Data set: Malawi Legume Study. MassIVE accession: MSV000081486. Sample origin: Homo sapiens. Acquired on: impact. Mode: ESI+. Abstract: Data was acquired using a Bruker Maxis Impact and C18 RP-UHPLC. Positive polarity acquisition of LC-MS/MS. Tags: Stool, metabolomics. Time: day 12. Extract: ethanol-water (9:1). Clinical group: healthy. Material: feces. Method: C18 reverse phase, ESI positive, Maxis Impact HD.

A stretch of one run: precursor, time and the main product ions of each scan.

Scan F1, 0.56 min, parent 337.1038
peaks <- data.frame(masses = c(96.0480, 129.0171, 138.0607, 173.0927, 175.0879, 210.0572, 235.1148, 245.0163, 250.0228, 251.9228, 302.9848, 305.0849, 328.9677, 337.1031),
  heights = c(6, 7, 7, 6, 7, 8, 6, 6, 6, 6, 7, 7, 7, 100))

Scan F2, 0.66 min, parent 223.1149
peaks <- data.frame(masses = c(118.0677, 119.0717, 120.0781, 148.0506, 158.0965, 159.1006, 159.9678, 173.0822, 176.0633, 176.1070, 177.1115, 178.0315, 193.1403, 218.0245),
  heights = c(5, 9, 4, 3, 14, 4, 5, 3, 4, 100, 20, 4, 4, 4))

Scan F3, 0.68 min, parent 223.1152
peaks <- data.frame(masses = c(103.0556, 107.0499, 116.0595, 118.0649, 119.0749, 120.0797, 149.0571, 158.0969, 159.1004, 175.8859, 176.1074, 177.1114, 180.9994, 223.1125),
  heights = c(3, 2, 2, 2, 8, 5, 2, 11, 4, 2, 100, 9, 2, 12))

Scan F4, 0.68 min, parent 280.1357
peaks <- data.frame(masses = c(116.0694, 117.0723, 119.0474, 121.1024, 131.0822, 136.0760, 137.0795, 147.0462, 150.0591, 169.9357, 174.9943, 201.1344, 245.1376, 280.1355),
  heights = c(75, 16, 6, 5, 8, 100, 16, 7, 6, 8, 5, 7, 6, 11))

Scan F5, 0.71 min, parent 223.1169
peaks <- data.frame(masses = c(117.0685, 118.0608, 119.0726, 120.0771, 132.0441, 143.0708, 158.0951, 175.0650, 176.1063, 177.1093, 178.1211, 193.0067, 216.9717, 223.1154),
  heights = c(5, 4, 12, 3, 2, 4, 20, 3, 100, 9, 2, 2, 3, 3))

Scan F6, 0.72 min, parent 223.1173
peaks <- data.frame(masses = c(118.0654, 119.0706, 120.0726, 130.0631, 134.0979, 149.0587, 158.0960, 176.1069, 177.1106, 178.1144, 223.1136),
  heights = c(4, 4, 3, 4, 2, 2, 9, 100, 16, 3, 3))

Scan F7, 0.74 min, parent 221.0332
peaks <- data.frame(masses = c(84.9589, 94.0562, 111.9935, 119.0733, 120.0863, 132.0805, 137.0172, 143.0689, 148.9935, 154.9377, 158.0941, 176.1068, 177.1134, 210.0234),
  heights = c(5, 4, 4, 10, 5, 5, 4, 4, 5, 4, 24, 100, 12, 4))

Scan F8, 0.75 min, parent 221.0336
peaks <- data.frame(masses = c(84.9598, 118.0659, 136.0600, 143.0729, 144.0614, 158.0959, 170.0359, 176.0828, 176.1073, 177.1096, 203.0548, 216.9626, 219.0126, 221.0316),
  heights = c(6, 6, 4, 4, 5, 17, 5, 7, 100, 6, 4, 4, 4, 6))

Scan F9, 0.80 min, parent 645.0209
peaks <- data.frame(masses = c(190.9727, 300.1003, 346.2995, 388.3673, 460.2471, 468.8703, 489.0507, 508.4149, 514.0844, 526.3989, 571.1590, 573.1124, 592.9431, 616.1130),
  heights = c(59, 69, 92, 77, 100, 85, 64, 59, 62, 77, 64, 67, 67, 67))

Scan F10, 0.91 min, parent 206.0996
peaks <- data.frame(masses = c(118.0672, 132.0800, 143.0704, 144.0810, 146.0598, 147.0038, 147.0632, 159.0957, 170.0594, 171.0704, 188.0706, 189.0769, 190.0732, 206.1017),
  heights = c(7, 6, 4, 12, 35, 3, 3, 6, 3, 3, 100, 9, 3, 4))

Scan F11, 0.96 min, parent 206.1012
peaks <- data.frame(masses = c(118.0648, 130.0647, 132.0784, 143.0728, 144.0813, 146.0605, 147.0642, 159.0895, 170.0605, 188.0709, 189.0732, 206.0993),
  heights = c(4, 3, 6, 3, 4, 26, 3, 7, 6, 100, 17, 2))

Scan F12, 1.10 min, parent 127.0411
peaks <- data.frame(masses = c(84.0354, 84.9594, 102.9714, 103.0065, 108.0469, 109.0203, 110.9688, 116.9647, 120.9811, 121.9804, 127.0386),
  heights = c(5, 36, 19, 7, 4, 6, 5, 4, 13, 6, 100))

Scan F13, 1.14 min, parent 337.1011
peaks <- data.frame(masses = c(113.8663, 130.0646, 131.0691, 176.0704, 180.0261, 225.1116, 244.8147, 265.0478, 313.0507, 317.1634, 334.0119, 335.1841, 335.2419, 337.1053),
  heights = c(3, 17, 3, 2, 2, 2, 2, 2, 3, 2, 3, 2, 2, 100))

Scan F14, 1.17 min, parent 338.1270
peaks <- data.frame(masses = c(130.0655, 131.0700, 157.1000, 207.0081, 219.0141, 220.0139, 223.8581, 223.9155, 232.0352, 259.0853, 271.0432, 271.9215, 287.8972, 317.1100),
  heights = c(100, 17, 7, 7, 9, 9, 8, 8, 9, 7, 8, 9, 10, 7))

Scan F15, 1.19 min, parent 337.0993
peaks <- data.frame(masses = c(121.0316, 130.0658, 131.0712, 155.9680, 181.0311, 223.9789, 235.1017, 250.9899, 258.1126, 293.9558, 304.0461, 312.3779, 335.1163, 337.1037),
  heights = c(2, 18, 4, 3, 2, 3, 2, 2, 2, 2, 2, 2, 3, 100))

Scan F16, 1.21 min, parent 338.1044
peaks <- data.frame(masses = c(81.0393, 86.0984, 95.0884, 130.0653, 131.0698, 219.1165, 225.9022, 235.9723, 257.0496, 292.1049, 311.0316, 325.6592, 325.9927, 338.1072),
  heights = c(23, 13, 13, 100, 18, 14, 16, 17, 17, 21, 15, 17, 17, 56))

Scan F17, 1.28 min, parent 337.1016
peaks <- data.frame(masses = c(116.0701, 120.0435, 130.0637, 201.1235, 218.9685, 246.0693, 289.0167, 301.1104, 317.0688, 318.9072, 319.9804, 331.2182, 335.1487, 337.1064),
  heights = c(8, 5, 6, 6, 5, 7, 6, 8, 8, 6, 6, 8, 6, 100))

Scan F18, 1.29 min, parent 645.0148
peaks <- data.frame(masses = c(286.9140, 291.9564, 342.7787, 359.9865, 401.0294, 406.9214, 417.9315, 460.3596, 561.0078, 579.5782, 582.4011, 584.8252, 596.8685, 645.0090),
  heights = c(26, 33, 37, 37, 34, 28, 30, 29, 34, 28, 46, 28, 47, 100))

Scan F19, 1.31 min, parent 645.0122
peaks <- data.frame(masses = c(135.0057, 272.0757, 337.1228, 380.3970, 450.3045, 508.9641, 527.0389, 545.4312, 573.9299, 579.3688, 611.0583, 624.2439, 639.9401, 645.0137),
  heights = c(25, 23, 33, 25, 38, 25, 25, 26, 28, 25, 26, 25, 26, 100))

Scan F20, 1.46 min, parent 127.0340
peaks <- data.frame(masses = c(82.0642, 84.9602, 85.0659, 102.9710, 110.0124, 120.9795),
  heights = c(6, 100, 7, 26, 10, 25))

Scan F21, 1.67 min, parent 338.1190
peaks <- data.frame(masses = c(84.9569, 102.0931, 130.0659, 146.0619, 188.2170, 200.9432, 207.0523, 211.0512, 267.0409, 289.0192, 295.0084, 302.9351, 303.2235, 308.9017),
  heights = c(9, 10, 100, 14, 10, 9, 13, 9, 19, 14, 13, 12, 13, 10))

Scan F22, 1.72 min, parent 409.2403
peaks <- data.frame(masses = c(187.2400, 195.1098, 213.1273, 215.1392, 282.0399, 312.1897, 313.1948, 315.0205, 325.9758, 368.1435, 376.9957, 379.0058, 403.0250, 409.2453),
  heights = c(4, 9, 4, 40, 4, 46, 7, 4, 5, 6, 6, 4, 4, 100))

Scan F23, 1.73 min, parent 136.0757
peaks <- data.frame(masses = c(98.9874, 105.0323, 126.0358, 136.0753),
  heights = c(6, 27, 10, 100))

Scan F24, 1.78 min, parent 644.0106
peaks <- data.frame(masses = c(221.1263, 252.0471, 333.1559, 340.8705, 366.1463, 374.3415, 395.0588, 400.9993, 413.9762, 446.8506, 466.0622, 543.4630, 640.9951, 644.0109),
  heights = c(8, 8, 15, 11, 10, 15, 14, 8, 8, 9, 9, 14, 10, 100))

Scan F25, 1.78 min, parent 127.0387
peaks <- data.frame(masses = c(84.9601, 85.9636, 98.9986, 102.9663, 108.0474, 111.0070, 127.0380),
  heights = c(64, 6, 5, 16, 11, 6, 100))

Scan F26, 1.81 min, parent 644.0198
peaks <- data.frame(masses = c(330.1427, 345.9734, 368.0458, 432.0027, 468.4385, 469.2110, 471.6529, 521.9539, 522.8485, 533.4396, 537.9576, 564.0208, 621.5170, 622.0215),
  heights = c(87, 74, 69, 77, 77, 77, 100, 69, 74, 80, 67, 64, 72, 77))

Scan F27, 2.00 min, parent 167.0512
peaks <- data.frame(masses = c(84.9310, 84.9604, 102.9711, 105.0325, 120.9788, 125.0826, 125.9887, 128.0257, 136.0350, 138.9907, 143.9978, 149.0140, 162.0079, 165.0062),
  heights = c(10, 100, 17, 9, 14, 7, 19, 11, 11, 15, 36, 8, 24, 9))

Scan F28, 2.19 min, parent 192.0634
peaks <- data.frame(masses = c(125.8554, 131.0855, 132.0460, 135.0448, 137.1097, 139.9849, 146.0603, 149.0678, 151.9444, 167.9736, 171.9827, 174.0485, 175.0345, 178.0351),
  heights = c(14, 7, 8, 18, 8, 7, 100, 6, 8, 7, 8, 9, 8, 7))

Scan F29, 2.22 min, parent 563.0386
peaks <- data.frame(masses = c(249.1117, 271.0277, 293.0141, 293.9483, 294.0148, 295.0097, 296.0084, 311.0212, 341.1461, 349.9856, 371.0055, 428.9739, 435.9607, 560.9470),
  heights = c(3, 2, 100, 2, 11, 17, 3, 7, 4, 2, 4, 3, 2, 3))

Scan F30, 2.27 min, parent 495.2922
peaks <- data.frame(masses = c(99.9881, 130.1431, 140.0704, 147.0439, 230.8078, 252.9478, 275.1755, 289.9557, 299.0623, 301.1490, 349.2563, 397.8916, 413.2466, 495.2921),
  heights = c(12, 10, 19, 15, 10, 13, 13, 10, 10, 17, 14, 11, 10, 100))

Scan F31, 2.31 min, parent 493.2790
peaks <- data.frame(masses = c(112.1151, 147.0428, 177.0533, 225.0908, 241.1789, 263.0714, 291.0664, 360.2346, 375.2371, 441.5082, 477.2315, 491.2505, 491.2701, 493.2791),
  heights = c(14, 16, 8, 8, 7, 10, 7, 8, 11, 9, 7, 7, 7, 100))

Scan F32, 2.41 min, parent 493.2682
peaks <- data.frame(masses = c(119.0487, 147.0827, 155.1156, 198.1611, 212.1749, 214.1907, 229.1968, 240.1658, 251.0718, 252.0752, 265.0872, 266.0949, 436.2332, 476.2545),
  heights = c(37, 31, 40, 30, 35, 34, 37, 40, 57, 41, 100, 46, 43, 31))

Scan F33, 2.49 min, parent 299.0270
peaks <- data.frame(masses = c(93.0341, 120.0441, 136.0441, 138.0191, 148.0557, 161.0939, 177.9804, 181.1082, 181.1622, 184.0072, 185.0086, 199.1020, 265.9273, 299.0229),
  heights = c(21, 15, 16, 11, 22, 10, 10, 21, 11, 100, 13, 11, 11, 89))

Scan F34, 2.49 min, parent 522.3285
peaks <- data.frame(masses = c(184.1498, 195.1152, 203.1049, 211.1469, 215.1386, 312.1888, 378.0631, 409.2381, 417.0676, 448.4864, 448.5172, 494.2868, 520.2780, 522.3243),
  heights = c(11, 11, 11, 17, 27, 55, 13, 22, 11, 11, 13, 11, 13, 100))

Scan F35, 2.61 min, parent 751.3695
peaks <- data.frame(masses = c(126.0547, 138.0552, 139.0546, 168.0658, 181.1009, 186.0821, 199.1107, 204.0865, 234.1079, 366.1393, 378.0709, 530.2699, 545.2963, 670.8356),
  heights = c(15, 50, 12, 50, 13, 24, 21, 88, 11, 100, 10, 10, 40, 11))

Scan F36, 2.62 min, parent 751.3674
peaks <- data.frame(masses = c(96.0441, 126.0557, 138.0550, 168.0664, 171.1109, 181.0976, 186.0760, 199.1065, 204.0884, 366.1415, 367.1405, 545.2917, 546.2917, 589.3072),
  heights = c(14, 16, 100, 25, 20, 14, 33, 25, 68, 79, 12, 65, 19, 14))

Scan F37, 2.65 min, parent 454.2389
peaks <- data.frame(masses = c(75.0409, 123.0496, 147.0448, 148.0462, 163.0375, 180.1000, 204.1019, 292.2036, 293.2083, 308.2024, 309.2002, 359.2354, 368.8937, 454.2337),
  heights = c(10, 9, 43, 12, 20, 9, 24, 31, 10, 22, 9, 8, 9, 100))

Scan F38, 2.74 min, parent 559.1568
peaks <- data.frame(masses = c(109.0245, 162.0554, 190.0490, 191.0508, 208.0307, 208.0587, 209.0700, 280.0791, 334.0838, 335.0926, 352.1004, 394.8498, 526.2070, 559.1594),
  heights = c(5, 100, 25, 5, 6, 21, 4, 5, 19, 9, 9, 5, 4, 16))

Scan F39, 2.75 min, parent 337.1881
peaks <- data.frame(masses = c(116.0718, 121.0514, 159.0108, 163.0600, 185.9949, 192.0806, 210.0547, 217.1379, 218.1402, 224.9876, 238.0423, 269.0598, 307.0781, 316.0804),
  heights = c(50, 42, 37, 40, 46, 40, 40, 100, 36, 40, 45, 68, 42, 37))

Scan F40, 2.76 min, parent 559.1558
peaks <- data.frame(masses = c(118.0862, 162.0556, 165.0883, 190.0483, 208.0620, 273.1391, 304.9937, 334.0946, 335.1692, 352.1087, 436.0775, 438.0277, 491.7733, 559.1581),
  heights = c(18, 100, 12, 42, 43, 16, 10, 51, 10, 64, 10, 9, 9, 13))

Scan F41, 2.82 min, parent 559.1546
peaks <- data.frame(masses = c(127.0355, 133.0557, 134.0598, 162.0273, 162.0559, 190.0506, 208.0578, 334.0995, 345.0405, 352.1050, 420.1067, 484.1881, 556.1401, 556.3298),
  heights = c(10, 8, 9, 12, 100, 32, 45, 18, 10, 23, 12, 10, 12, 8))

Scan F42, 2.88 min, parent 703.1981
peaks <- data.frame(masses = c(162.0550, 179.0730, 190.0513, 191.0482, 208.0609, 316.0838, 334.0955, 352.1109, 428.0287, 430.7824, 572.9711, 644.0092, 667.1901, 703.2015),
  heights = c(100, 9, 30, 12, 29, 12, 25, 12, 9, 11, 10, 37, 10, 38))

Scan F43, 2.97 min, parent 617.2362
peaks <- data.frame(masses = c(145.0276, 177.0545, 245.9378, 247.9318, 269.9332, 287.9484, 289.9420, 290.9281, 329.9567, 441.1968, 475.9912, 540.0019, 558.0128, 617.2352),
  heights = c(14, 100, 23, 10, 11, 21, 9, 10, 13, 17, 11, 16, 20, 40))

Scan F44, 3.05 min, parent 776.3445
peaks <- data.frame(masses = c(117.0328, 147.0457, 148.0484, 177.0549, 204.1012, 308.8693, 318.1888, 564.1343, 577.7892, 613.2865, 626.3922, 665.8710, 714.6844, 776.3437),
  heights = c(9, 39, 13, 17, 14, 11, 16, 10, 16, 11, 12, 9, 12, 100))

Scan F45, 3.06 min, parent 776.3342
peaks <- data.frame(masses = c(147.0446, 175.0770, 192.0647, 204.1040, 278.0737, 292.1978, 438.2535, 445.0079, 495.8332, 613.2950, 630.2985, 648.6644, 774.3364, 776.3456),
  heights = c(28, 9, 22, 28, 7, 12, 8, 8, 8, 9, 7, 8, 9, 100))

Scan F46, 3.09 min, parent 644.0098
peaks <- data.frame(masses = c(162.0609, 173.1315, 177.0545, 270.1793, 313.0911, 327.2046, 389.7772, 462.1117, 464.1326, 540.4761, 546.3728, 553.1078, 577.1062, 644.0137),
  heights = c(12, 10, 10, 12, 14, 11, 11, 10, 13, 13, 10, 11, 19, 100))

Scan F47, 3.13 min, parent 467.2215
peaks <- data.frame(masses = c(147.0432, 207.0598, 291.9191, 331.8794, 376.1321, 376.1903, 378.2706, 384.0987, 407.3911, 408.0794, 426.9874, 449.1273, 455.4665, 463.0197),
  heights = c(74, 93, 72, 70, 70, 70, 63, 61, 72, 100, 67, 87, 63, 63))

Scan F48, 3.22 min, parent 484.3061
peaks <- data.frame(masses = c(111.0400, 171.1114, 183.0280, 223.0180, 263.1101, 299.1223, 337.1194, 343.0770, 421.3043, 426.6955, 436.6764, 438.2932, 481.5659, 484.2991),
  heights = c(9, 10, 8, 10, 11, 9, 9, 10, 11, 8, 9, 15, 9, 100))

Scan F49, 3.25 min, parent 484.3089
peaks <- data.frame(masses = c(109.1018, 146.1002, 199.0123, 199.1852, 238.1514, 320.2321, 378.1543, 379.1571, 398.1014, 426.2526, 438.2985, 446.8743, 465.3154, 484.3017),
  heights = c(6, 6, 7, 6, 12, 10, 8, 11, 7, 8, 15, 6, 6, 100))

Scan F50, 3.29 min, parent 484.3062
peaks <- data.frame(masses = c(99.9861, 143.0843, 156.0774, 189.0176, 219.0146, 233.1714, 370.2246, 387.1521, 422.3027, 438.2945, 445.0687, 454.0060, 459.1238, 484.3018),
  heights = c(8, 10, 12, 7, 6, 9, 8, 8, 8, 13, 7, 7, 6, 100))

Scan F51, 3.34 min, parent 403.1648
peaks <- data.frame(masses = c(207.1356, 213.1311, 259.1230, 281.1230, 291.0658, 311.0609, 322.1765, 322.3834, 334.1086, 351.9246, 368.9981, 376.6826, 388.0099, 403.1631),
  heights = c(9, 9, 9, 9, 10, 8, 9, 8, 8, 8, 8, 10, 12, 100))

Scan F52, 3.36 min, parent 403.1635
peaks <- data.frame(masses = c(153.0506, 179.0166, 281.1539, 317.0606, 327.0602, 357.9963, 358.1519, 368.9900, 383.2757, 387.4458, 396.8242, 401.2336, 401.3689, 403.1667),
  heights = c(9, 7, 6, 6, 6, 6, 6, 6, 6, 8, 6, 11, 6, 100))

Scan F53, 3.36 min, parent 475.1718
peaks <- data.frame(masses = c(197.0701, 211.1228, 225.1005, 265.1058, 271.1593, 272.1485, 284.8991, 299.1407, 300.1411, 315.3931, 338.0028, 371.0771, 466.1664, 475.1653),
  heights = c(9, 10, 14, 9, 12, 9, 8, 100, 40, 9, 9, 8, 10, 42))

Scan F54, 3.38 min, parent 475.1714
peaks <- data.frame(masses = c(122.0600, 161.0968, 272.1445, 284.1131, 293.0865, 299.1401, 300.1360, 364.1183, 368.0695, 372.0932, 418.0486, 429.9859, 456.7192, 475.1757),
  heights = c(10, 9, 9, 10, 12, 100, 25, 8, 8, 9, 11, 12, 10, 38))

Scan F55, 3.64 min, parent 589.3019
peaks <- data.frame(masses = c(211.1194, 245.0719, 256.1192, 277.7340, 297.1216, 343.1667, 344.1680, 395.8455, 466.2436, 467.2496, 495.0752, 547.0630, 587.2970, 589.2968),
  heights = c(8, 3, 4, 4, 4, 100, 25, 4, 4, 4, 4, 4, 9, 60))

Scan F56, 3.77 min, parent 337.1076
peaks <- data.frame(masses = c(99.9876, 121.0649, 134.1028, 146.0529, 166.0120, 167.2010, 197.0074, 204.1073, 221.1181, 227.1215, 245.1173, 306.3292, 328.2290, 337.1042),
  heights = c(8, 7, 6, 7, 6, 7, 6, 6, 6, 6, 6, 6, 6, 100))

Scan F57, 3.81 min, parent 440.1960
peaks <- data.frame(masses = c(117.0351, 144.0451, 145.0282, 177.0142, 177.0540, 178.0601, 207.0902, 282.0876, 291.0621, 323.0985, 324.0920, 367.2299, 391.8829, 438.2444),
  heights = c(12, 8, 47, 10, 100, 20, 8, 8, 9, 21, 11, 8, 10, 8))

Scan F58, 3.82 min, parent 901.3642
peaks <- data.frame(masses = c(174.0552, 244.1095, 274.9305, 514.1534, 595.2151, 607.1343, 609.1984, 621.2794, 703.3306, 765.8318, 879.3516, 898.4402, 899.3770, 901.3630),
  heights = c(5, 4, 4, 4, 5, 6, 4, 6, 4, 5, 6, 5, 5, 100))

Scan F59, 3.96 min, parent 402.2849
peaks <- data.frame(masses = c(85.0282, 97.8850, 153.0191, 157.8670, 170.9302, 195.0046, 264.1795, 274.1193, 286.1153, 295.0527, 347.0062, 361.1911, 380.0120, 402.2901),
  heights = c(9, 9, 10, 9, 9, 9, 12, 9, 9, 9, 11, 9, 10, 100))

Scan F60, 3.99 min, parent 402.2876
peaks <- data.frame(masses = c(85.0305, 106.0563, 113.0050, 121.0982, 127.0342, 144.1019, 223.1704, 237.0565, 312.9120, 323.2427, 354.9063, 356.1444, 400.2592, 402.2845),
  heights = c(11, 14, 13, 14, 12, 13, 11, 11, 16, 14, 15, 12, 15, 100))

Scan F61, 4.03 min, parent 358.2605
peaks <- data.frame(masses = c(81.0748, 106.0770, 110.0736, 146.9673, 177.0728, 220.0023, 254.0998, 268.0534, 271.0740, 297.2329, 304.0846, 331.1044, 351.1624, 356.6674),
  heights = c(97, 92, 90, 100, 82, 77, 87, 87, 82, 85, 82, 77, 77, 80))

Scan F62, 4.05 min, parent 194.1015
peaks <- data.frame(masses = c(85.0149, 119.0845, 121.1012, 131.0914, 135.0385, 136.0448, 162.0036, 174.9007, 178.1363),
  heights = c(26, 29, 39, 32, 43, 100, 25, 38, 41))

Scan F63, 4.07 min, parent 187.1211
peaks <- data.frame(masses = c(84.0404, 98.9737, 101.9368, 114.9680, 145.9863, 157.0785, 162.9997, 163.1123, 165.0679, 167.9835, 176.0257, 181.0896, 181.9502, 187.1205),
  heights = c(5, 6, 5, 12, 6, 7, 8, 12, 10, 11, 5, 7, 7, 100))

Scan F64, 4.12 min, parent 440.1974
peaks <- data.frame(masses = c(95.1188, 99.9899, 145.0250, 149.0582, 169.0335, 177.0549, 178.0573, 269.1374, 281.0980, 308.1022, 320.9026, 325.1075, 350.0947, 413.1956),
  heights = c(11, 11, 20, 12, 11, 100, 16, 12, 11, 11, 10, 27, 12, 12))

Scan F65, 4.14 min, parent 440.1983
peaks <- data.frame(masses = c(105.0747, 145.0290, 177.0555, 178.0566, 239.0224, 259.1677, 267.0037, 272.0730, 308.0669, 349.1636, 363.2619, 383.3083, 402.0572, 421.0288),
  heights = c(10, 33, 100, 12, 8, 7, 8, 8, 14, 9, 8, 13, 8, 7))

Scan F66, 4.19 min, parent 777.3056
peaks <- data.frame(masses = c(292.1409, 299.1013, 299.1415, 300.1470, 301.1545, 303.1310, 353.0375, 444.1812, 475.1737, 476.1700, 601.2599, 666.3920, 669.4169, 672.3260),
  heights = c(9, 12, 100, 20, 13, 25, 10, 8, 15, 13, 16, 10, 8, 9))

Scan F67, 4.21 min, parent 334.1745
peaks <- data.frame(masses = c(85.0657, 128.0622, 136.0849, 149.0550, 166.1042, 194.1128, 209.1302, 227.1475, 232.9350, 297.2409, 315.1459, 317.2263, 318.2336, 322.1437),
  heights = c(22, 25, 24, 35, 31, 24, 31, 100, 41, 30, 24, 49, 23, 23))

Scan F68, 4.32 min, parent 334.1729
peaks <- data.frame(masses = c(209.0981, 233.0034, 237.1517, 246.1607, 255.1635, 267.1566, 297.9715, 307.1572, 316.1630, 316.6645, 325.1664, 325.6733, 332.2011, 334.1719),
  heights = c(12, 11, 12, 25, 100, 14, 12, 26, 59, 22, 45, 15, 12, 99))

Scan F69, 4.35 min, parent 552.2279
peaks <- data.frame(masses = c(161.1263, 283.1248, 395.2286, 413.2358, 414.2399, 431.2513, 449.2528, 511.2084, 512.2182, 529.2131, 530.2171, 531.2173, 532.2248, 547.2258),
  heights = c(9, 9, 40, 49, 13, 34, 12, 45, 10, 100, 28, 22, 12, 14))

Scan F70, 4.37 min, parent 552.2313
peaks <- data.frame(masses = c(357.2790, 395.2287, 413.2377, 414.2486, 431.2495, 432.2457, 493.1974, 495.2032, 511.2057, 512.2101, 513.2081, 529.2139, 530.2133, 531.2263),
  heights = c(7, 34, 35, 11, 21, 7, 34, 7, 49, 14, 9, 100, 28, 8))

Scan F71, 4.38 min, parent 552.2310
peaks <- data.frame(masses = c(357.2828, 395.2286, 413.2346, 414.2450, 431.2553, 449.2535, 493.1931, 494.1964, 511.2070, 512.2108, 529.1184, 529.2148, 530.2180, 531.2252),
  heights = c(17, 18, 39, 19, 37, 12, 30, 10, 48, 23, 10, 100, 37, 8))

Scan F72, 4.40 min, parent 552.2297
peaks <- data.frame(masses = c(269.1074, 303.2535, 395.2285, 413.2360, 414.2469, 431.2489, 432.2561, 449.2551, 493.1984, 511.2035, 512.2003, 529.2148, 530.2155, 531.2098),
  heights = c(5, 5, 22, 50, 12, 18, 7, 7, 11, 22, 6, 100, 15, 12))

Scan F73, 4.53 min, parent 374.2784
peaks <- data.frame(masses = c(119.0849, 145.1005, 159.1172, 185.1326, 199.1479, 213.1648, 239.1791, 245.1550, 247.1709, 254.2040, 337.2531, 355.2638, 356.2670, 374.2795),
  heights = c(5, 7, 7, 6, 5, 6, 10, 8, 5, 7, 5, 100, 32, 9))

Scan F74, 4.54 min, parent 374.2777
peaks <- data.frame(masses = c(145.1021, 159.1173, 185.1336, 199.1496, 213.1641, 227.1789, 239.1810, 245.1536, 254.2020, 337.2552, 355.2640, 356.2668, 357.2700, 374.2802),
  heights = c(4, 4, 5, 5, 5, 5, 8, 7, 6, 6, 100, 31, 4, 9))

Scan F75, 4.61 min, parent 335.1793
peaks <- data.frame(masses = c(162.9199, 197.0346, 211.2021, 234.9637, 270.1140, 283.1143, 298.2438, 305.1625, 306.0193, 311.9944, 312.1294, 314.6676, 319.8857, 331.2180),
  heights = c(65, 60, 58, 56, 98, 60, 56, 70, 100, 79, 74, 60, 58, 77))

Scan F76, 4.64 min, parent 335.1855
peaks <- data.frame(masses = c(130.8823, 133.0913, 140.9819, 166.1341, 169.0559, 183.0279, 242.0672, 258.1518, 274.9829, 280.8939, 294.1690, 304.9476, 313.2081, 314.2336),
  heights = c(43, 54, 63, 57, 50, 52, 50, 61, 48, 50, 48, 50, 100, 61))

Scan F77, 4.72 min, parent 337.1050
peaks <- data.frame(masses = c(126.0913, 201.9310, 237.8683, 240.1452, 243.0844, 268.1532, 285.1767, 305.0352, 307.1723, 312.1884, 328.0403, 329.1817, 334.7922, 337.1055),
  heights = c(7, 8, 7, 5, 6, 6, 7, 5, 6, 7, 6, 7, 5, 100))

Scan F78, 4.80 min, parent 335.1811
peaks <- data.frame(masses = c(159.0256, 224.0916, 249.1452, 266.8878, 269.9557, 274.8963, 281.2287, 301.8960, 313.1838, 314.2896, 317.2121, 318.1265, 326.6792, 328.8369),
  heights = c(64, 69, 69, 72, 92, 64, 100, 69, 89, 64, 72, 78, 86, 72))

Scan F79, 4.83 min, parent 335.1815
peaks <- data.frame(masses = c(123.0735, 149.0201, 181.1037, 187.0966, 228.1259, 236.0602, 269.1487, 271.8627, 282.0319, 293.9380, 298.2927, 317.1381, 332.9582, 333.2144),
  heights = c(73, 83, 85, 100, 73, 61, 83, 59, 93, 80, 59, 63, 98, 59))

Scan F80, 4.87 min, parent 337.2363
peaks <- data.frame(masses = c(138.0491, 146.0759, 162.9103, 195.9760, 211.0253, 249.1480, 250.9466, 287.1895, 296.1327, 297.1204, 298.6746, 317.1725, 329.1987, 337.2327),
  heights = c(3, 4, 3, 4, 4, 4, 3, 4, 4, 4, 4, 3, 4, 100))

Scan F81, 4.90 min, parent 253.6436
peaks <- data.frame(masses = c(79.0598, 121.0402, 162.8912, 181.0890, 195.1036, 196.1134, 206.1124, 211.1570, 215.1188, 223.0965, 224.1221, 233.1301, 237.1659, 242.1477),
  heights = c(12, 11, 12, 10, 20, 13, 23, 13, 10, 10, 100, 46, 12, 15))

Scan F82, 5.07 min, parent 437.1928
peaks <- data.frame(masses = c(140.0726, 177.0574, 213.1315, 235.0962, 284.9517, 297.2353, 307.9683, 349.2173, 349.9714, 385.0388, 391.8015, 420.1982, 435.2953, 437.1925),
  heights = c(5, 5, 6, 6, 5, 5, 6, 5, 5, 6, 5, 6, 7, 100))

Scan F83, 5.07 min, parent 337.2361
peaks <- data.frame(masses = c(107.0835, 225.1482, 235.0957, 255.0473, 257.9219, 260.9267, 265.1357, 278.1998, 280.1527, 305.9265, 331.2212, 335.1487, 335.2187, 337.2343),
  heights = c(15, 15, 19, 15, 15, 14, 15, 15, 15, 20, 20, 17, 26, 100))

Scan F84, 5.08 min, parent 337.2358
peaks <- data.frame(masses = c(139.1132, 140.0799, 223.1266, 260.0831, 266.1552, 284.0398, 288.0499, 296.1494, 305.0145, 319.1623, 326.1754, 331.2165, 335.2271, 337.2348),
  heights = c(18, 21, 20, 19, 20, 19, 19, 25, 24, 19, 20, 20, 21, 100))

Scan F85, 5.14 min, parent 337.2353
peaks <- data.frame(masses = c(147.1170, 170.0088, 185.0091, 220.8547, 245.9891, 249.0770, 251.0944, 261.0150, 277.2190, 286.0424, 319.1581, 319.2234, 331.2197, 337.2344),
  heights = c(2, 3, 3, 2, 2, 2, 3, 2, 3, 2, 3, 2, 2, 100))

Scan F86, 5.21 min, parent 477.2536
peaks <- data.frame(masses = c(306.1206, 395.2250, 396.2432, 425.0726, 431.0912, 431.2431, 449.1734, 449.2600, 450.2610, 451.2509, 458.2891, 467.2644, 468.2826, 475.2367),
  heights = c(7, 19, 10, 7, 8, 54, 11, 100, 20, 7, 9, 30, 17, 7))

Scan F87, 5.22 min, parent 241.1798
peaks <- data.frame(masses = c(86.1035, 123.0461, 126.0236, 136.9164, 173.9720, 179.0093, 195.1582, 196.1149, 198.0446, 216.1814, 216.9278, 219.0503, 229.9182, 241.1788),
  heights = c(5, 7, 5, 5, 6, 7, 7, 7, 8, 5, 7, 5, 6, 100))

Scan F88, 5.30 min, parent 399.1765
peaks <- data.frame(masses = c(99.9856, 130.9757, 187.0524, 228.0833, 279.2387, 285.0207, 321.2137, 339.2220, 347.0328, 365.3177, 383.3430, 384.3482, 397.2237, 399.1794),
  heights = c(9, 9, 11, 12, 9, 9, 10, 10, 10, 15, 14, 9, 10, 100))

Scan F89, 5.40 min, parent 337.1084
peaks <- data.frame(masses = c(99.9883, 134.9271, 136.0064, 136.0475, 179.0946, 220.1414, 245.9929, 299.1393, 304.0691, 312.9141, 320.2612, 335.1709, 335.2167, 337.1057),
  heights = c(6, 6, 7, 6, 7, 7, 8, 6, 6, 7, 9, 6, 11, 100))

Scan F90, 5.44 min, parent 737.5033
peaks <- data.frame(masses = c(86.0973, 299.0266, 300.9371, 379.0532, 463.7462, 572.1254, 603.1973, 614.9118, 616.4669, 629.1467, 674.0035, 697.1508, 714.2409, 737.5062),
  heights = c(2, 3, 2, 2, 3, 2, 2, 2, 2, 2, 2, 2, 3, 100))

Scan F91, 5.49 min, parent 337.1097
peaks <- data.frame(masses = c(97.1006, 172.9766, 179.1434, 231.9002, 256.8993, 274.1339, 294.2093, 306.1681, 319.1730, 321.1030, 331.2199, 331.9347, 334.9504, 335.2118),
  heights = c(58, 51, 56, 100, 53, 67, 56, 51, 71, 58, 71, 58, 62, 58))
